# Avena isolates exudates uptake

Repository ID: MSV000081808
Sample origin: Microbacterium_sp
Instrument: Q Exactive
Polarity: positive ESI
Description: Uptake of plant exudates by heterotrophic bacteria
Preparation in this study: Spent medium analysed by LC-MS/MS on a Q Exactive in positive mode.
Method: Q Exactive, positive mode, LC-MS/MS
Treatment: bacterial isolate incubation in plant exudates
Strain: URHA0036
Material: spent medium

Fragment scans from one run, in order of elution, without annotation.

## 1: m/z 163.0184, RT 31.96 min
[105.034, 3345]
[121.007, 440]
[136.950, 770]
[139.019, 833]
[163.019, 10000]

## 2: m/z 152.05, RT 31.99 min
[58.066, 1077]
[59.074, 1699]
[113.026, 73]
[117.028, 81]
[125.963, 81]
[152.048, 10000]

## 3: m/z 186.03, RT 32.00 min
[83.087, 476]
[88.023, 3191]
[121.008, 280]
[139.019, 227]
[142.069, 165]
[145.008, 184]
[163.019, 9399]
[164.022, 165]
[181.029, 10000]
[182.033, 227]

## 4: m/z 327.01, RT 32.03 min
[98.985, 10000]
[118.060, 270]
[174.993, 4597]
[194.194, 229]
[230.787, 232]
[233.062, 258]
[251.001, 1581]
[293.067, 265]

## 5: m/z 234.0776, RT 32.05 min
[57.071, 442]
[88.022, 623]
[112.074, 2659]
[128.955, 2949]
[144.994, 10000]
[151.993, 353]
[179.108, 566]
[227.904, 387]
[234.078, 9668]

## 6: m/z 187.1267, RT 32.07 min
[83.087, 1453]
[88.023, 9663]
[105.049, 271]
[128.954, 234]
[130.939, 573]
[142.069, 334]
[163.019, 3289]
[181.029, 3489]
[182.033, 257]
[187.127, 10000]

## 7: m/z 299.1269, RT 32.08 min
[53.905, 301]
[57.071, 308]
[130.939, 4033]
[153.014, 773]
[187.002, 10000]
[243.065, 1815]

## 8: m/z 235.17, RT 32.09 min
[106.950, 170]
[112.074, 708]
[128.954, 1250]
[144.993, 1296]
[170.844, 157]
[179.107, 686]
[235.170, 10000]

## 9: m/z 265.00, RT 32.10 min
[106.011, 223]
[193.050, 249]
[196.966, 308]
[223.978, 3923]
[241.988, 10000]
[256.004, 3425]

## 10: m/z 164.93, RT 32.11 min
[50.062, 472]
[53.029, 451]
[62.983, 894]
[74.922, 490]
[76.915, 479]
[119.019, 3176]
[142.036, 7446]
[160.046, 2087]
[164.931, 10000]

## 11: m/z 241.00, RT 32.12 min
[60.059, 1189]
[109.041, 1636]
[183.801, 1434]
[213.993, 10000]
[223.978, 2411]
[232.004, 3418]

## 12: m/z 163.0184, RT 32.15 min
[96.044, 541]
[97.116, 481]
[105.034, 6294]
[107.073, 487]
[121.008, 878]
[136.951, 971]
[139.019, 970]
[163.019, 10000]

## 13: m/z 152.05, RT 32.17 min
[56.941, 56]
[58.066, 1437]
[59.074, 1675]
[152.048, 10000]

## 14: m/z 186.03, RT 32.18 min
[59.991, 132]
[83.086, 491]
[88.023, 3640]
[130.939, 286]
[139.019, 454]
[145.008, 149]
[163.019, 9561]
[164.023, 180]
[181.029, 10000]
[182.034, 160]

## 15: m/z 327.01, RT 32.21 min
[87.058, 200]
[98.985, 10000]
[174.993, 4397]
[233.039, 246]
[251.001, 1908]

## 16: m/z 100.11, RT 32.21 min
[55.055, 5637]
[56.966, 4665]
[59.061, 4070]
[71.953, 1505]
[83.087, 10000]
[92.039, 609]
[100.113, 1448]

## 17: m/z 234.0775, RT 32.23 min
[88.022, 531]
[112.074, 2057]
[128.954, 2646]
[144.994, 8857]
[149.061, 502]
[158.034, 334]
[179.107, 397]
[205.123, 384]
[234.077, 10000]

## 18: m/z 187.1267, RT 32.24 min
[83.087, 1609]
[88.023, 10000]
[105.049, 307]
[130.939, 604]
[142.069, 686]
[163.019, 2498]
[164.022, 701]
[181.029, 3279]
[182.033, 320]
[187.127, 9868]

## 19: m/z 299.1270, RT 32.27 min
[68.893, 377]
[130.939, 4233]
[187.002, 10000]
[243.065, 1807]
[255.730, 408]

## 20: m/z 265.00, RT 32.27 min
[52.001, 256]
[53.065, 251]
[65.075, 253]
[223.978, 4576]
[241.989, 10000]
[256.005, 3341]

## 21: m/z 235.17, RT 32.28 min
[57.071, 287]
[78.894, 148]
[80.926, 161]
[112.074, 355]
[128.954, 1696]
[144.994, 1926]
[154.925, 176]
[179.107, 387]
[197.012, 160]
[235.170, 10000]

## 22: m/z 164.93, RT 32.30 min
[62.983, 659]
[94.098, 594]
[119.019, 3616]
[124.025, 762]
[135.022, 495]
[137.030, 843]
[142.036, 8618]
[143.183, 579]
[160.047, 658]
[164.931, 10000]

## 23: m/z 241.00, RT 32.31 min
[73.089, 1927]
[107.996, 1937]
[213.994, 8785]
[223.977, 3292]
[232.004, 10000]

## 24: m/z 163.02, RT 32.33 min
[56.927, 394]
[88.098, 343]
[98.013, 378]
[105.035, 4465]
[136.950, 485]
[139.019, 915]
[163.019, 10000]

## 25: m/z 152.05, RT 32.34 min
[58.066, 1350]
[59.074, 1951]
[62.035, 82]
[67.047, 88]
[134.061, 112]
[149.860, 92]
[152.048, 10000]

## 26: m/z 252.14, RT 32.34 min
[56.968, 321]
[69.035, 388]
[84.891, 356]
[98.985, 10000]
[104.108, 5951]
[132.102, 473]
[174.993, 500]
[223.978, 457]
[241.988, 2071]
[248.035, 383]

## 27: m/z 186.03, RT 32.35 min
[83.087, 482]
[88.023, 3008]
[121.009, 497]
[128.954, 180]
[130.939, 281]
[139.019, 467]
[145.008, 186]
[163.019, 9756]
[164.022, 195]
[181.030, 10000]

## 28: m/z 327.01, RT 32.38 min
[68.934, 188]
[98.985, 10000]
[174.993, 4497]
[251.001, 1656]
[316.078, 236]

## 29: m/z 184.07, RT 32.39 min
[74.961, 852]
[86.097, 10000]
[125.000, 4874]
[126.107, 986]

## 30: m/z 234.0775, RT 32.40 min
[66.977, 288]
[88.022, 411]
[112.074, 2224]
[128.955, 2164]
[144.994, 9048]
[149.061, 604]
[205.124, 464]
[217.047, 365]
[234.078, 10000]

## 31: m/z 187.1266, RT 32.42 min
[83.087, 1604]
[88.023, 10000]
[105.049, 272]
[128.954, 249]
[142.069, 349]
[163.019, 2986]
[164.023, 271]
[181.029, 3215]
[182.032, 660]
[187.127, 9233]

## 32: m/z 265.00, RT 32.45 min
[78.011, 243]
[196.967, 317]
[223.979, 3186]
[241.989, 10000]
[256.004, 3142]

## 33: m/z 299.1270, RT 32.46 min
[84.996, 342]
[102.937, 366]
[130.939, 5190]
[153.015, 1261]
[161.039, 398]
[187.002, 10000]
[243.064, 807]
[276.009, 385]

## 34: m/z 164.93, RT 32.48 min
[62.066, 469]
[62.983, 896]
[98.873, 502]
[119.020, 2749]
[137.030, 738]
[137.097, 509]
[142.036, 6948]
[151.074, 569]
[160.047, 846]
[164.931, 10000]

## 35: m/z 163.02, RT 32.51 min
[58.998, 419]
[88.091, 382]
[105.034, 3904]
[136.951, 418]
[138.110, 377]
[139.019, 680]
[163.019, 10000]

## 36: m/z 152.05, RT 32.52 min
[58.066, 1304]
[59.074, 1770]
[89.060, 90]
[97.099, 84]
[117.988, 83]
[134.061, 90]
[152.048, 10000]

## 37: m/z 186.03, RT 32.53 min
[83.086, 254]
[88.023, 3354]
[121.009, 241]
[130.940, 127]
[139.019, 509]
[163.019, 9956]
[163.089, 154]
[164.022, 267]
[181.029, 10000]

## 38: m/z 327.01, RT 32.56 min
[98.985, 10000]
[114.089, 226]
[127.899, 210]
[174.993, 4663]
[190.100, 226]
[239.203, 218]
[251.001, 1345]

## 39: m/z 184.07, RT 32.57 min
[58.067, 828]
[60.082, 952]
[86.097, 10000]
[105.035, 821]
[109.974, 990]
[125.001, 5162]

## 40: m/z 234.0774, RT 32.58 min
[63.026, 217]
[112.074, 1807]
[128.954, 1372]
[144.994, 10000]
[146.092, 267]
[179.107, 442]
[188.984, 291]
[199.997, 303]
[205.122, 284]
[234.078, 9043]

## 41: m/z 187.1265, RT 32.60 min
[83.086, 1715]
[88.022, 10000]
[105.049, 645]
[128.954, 312]
[130.939, 765]
[163.019, 3228]
[164.022, 744]
[181.029, 3040]
[182.033, 765]
[187.127, 9536]

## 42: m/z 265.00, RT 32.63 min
[61.069, 305]
[136.012, 311]
[197.235, 372]
[223.978, 4656]
[241.988, 10000]
[256.005, 3491]

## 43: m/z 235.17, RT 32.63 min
[57.071, 225]
[108.888, 128]
[112.074, 266]
[128.954, 1775]
[144.993, 1787]
[179.107, 176]
[184.101, 210]
[235.170, 10000]

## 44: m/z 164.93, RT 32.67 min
[62.983, 830]
[72.046, 533]
[119.020, 3813]
[137.030, 728]
[142.036, 8169]
[160.046, 829]
[164.931, 10000]

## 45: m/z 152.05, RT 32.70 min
[58.066, 1484]
[59.074, 1869]
[80.052, 79]
[93.110, 85]
[152.048, 10000]

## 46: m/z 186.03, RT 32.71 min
[83.087, 233]
[88.023, 2922]
[128.955, 142]
[130.939, 475]
[139.019, 187]
[145.008, 207]
[163.019, 9082]
[164.022, 430]
[181.029, 10000]
[182.033, 141]

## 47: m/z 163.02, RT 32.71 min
[56.980, 281]
[105.034, 4573]
[121.008, 593]
[123.023, 358]
[139.019, 810]
[163.019, 10000]

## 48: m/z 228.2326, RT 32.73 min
[55.055, 432]
[83.086, 435]
[94.921, 253]
[114.962, 506]
[129.056, 436]
[228.233, 10000]

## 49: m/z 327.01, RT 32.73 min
[98.985, 10000]
[174.993, 5181]
[199.004, 287]
[212.149, 284]
[233.928, 255]
[250.717, 247]
[251.001, 1743]

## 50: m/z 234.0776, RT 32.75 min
[57.071, 265]
[78.883, 258]
[112.074, 2244]
[128.954, 1427]
[131.004, 271]
[136.111, 259]
[144.994, 9507]
[149.060, 321]
[179.107, 459]
[234.078, 10000]

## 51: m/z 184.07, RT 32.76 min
[60.082, 1433]
[86.097, 10000]
[125.001, 5101]

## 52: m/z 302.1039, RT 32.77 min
[72.082, 1235]
[113.061, 3999]
[144.994, 7998]
[180.100, 1360]
[188.997, 936]
[217.058, 671]
[223.110, 679]
[224.813, 651]
[291.905, 672]
[302.105, 10000]

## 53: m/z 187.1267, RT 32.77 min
[83.087, 861]
[88.023, 9790]
[105.049, 508]
[130.940, 539]
[142.069, 589]
[163.019, 2930]
[164.023, 349]
[181.029, 3533]
[182.033, 622]
[187.127, 10000]

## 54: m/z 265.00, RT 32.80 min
[90.114, 369]
[176.833, 388]
[223.977, 3777]
[241.988, 9907]
[256.004, 3337]
[265.004, 10000]

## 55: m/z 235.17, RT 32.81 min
[57.071, 161]
[112.074, 331]
[113.077, 175]
[128.954, 1095]
[144.994, 2102]
[179.107, 748]
[190.153, 160]
[235.170, 10000]

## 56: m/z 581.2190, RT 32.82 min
[113.060, 520]
[134.974, 320]
[144.994, 1366]
[180.100, 458]
[202.104, 294]
[273.121, 312]
[302.104, 10000]
[386.909, 318]
[501.118, 349]
[581.217, 2115]

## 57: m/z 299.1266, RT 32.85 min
[56.916, 289]
[59.956, 338]
[130.939, 4465]
[153.014, 608]
[160.113, 420]
[187.002, 10000]
[243.066, 1769]

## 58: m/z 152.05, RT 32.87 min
[58.066, 1476]
[59.074, 1765]
[67.063, 72]
[77.108, 91]
[89.060, 87]
[100.975, 81]
[152.048, 10000]

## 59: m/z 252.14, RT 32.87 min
[55.898, 320]
[59.050, 506]
[79.939, 366]
[98.985, 10000]
[104.108, 5243]
[132.103, 475]
[174.993, 459]
[223.979, 433]
[241.988, 2421]

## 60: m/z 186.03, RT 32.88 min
[83.086, 611]
[88.022, 2881]
[121.009, 191]
[130.939, 152]
[139.019, 254]
[145.008, 206]
[163.019, 9536]
[164.023, 215]
[181.029, 10000]
[182.033, 142]
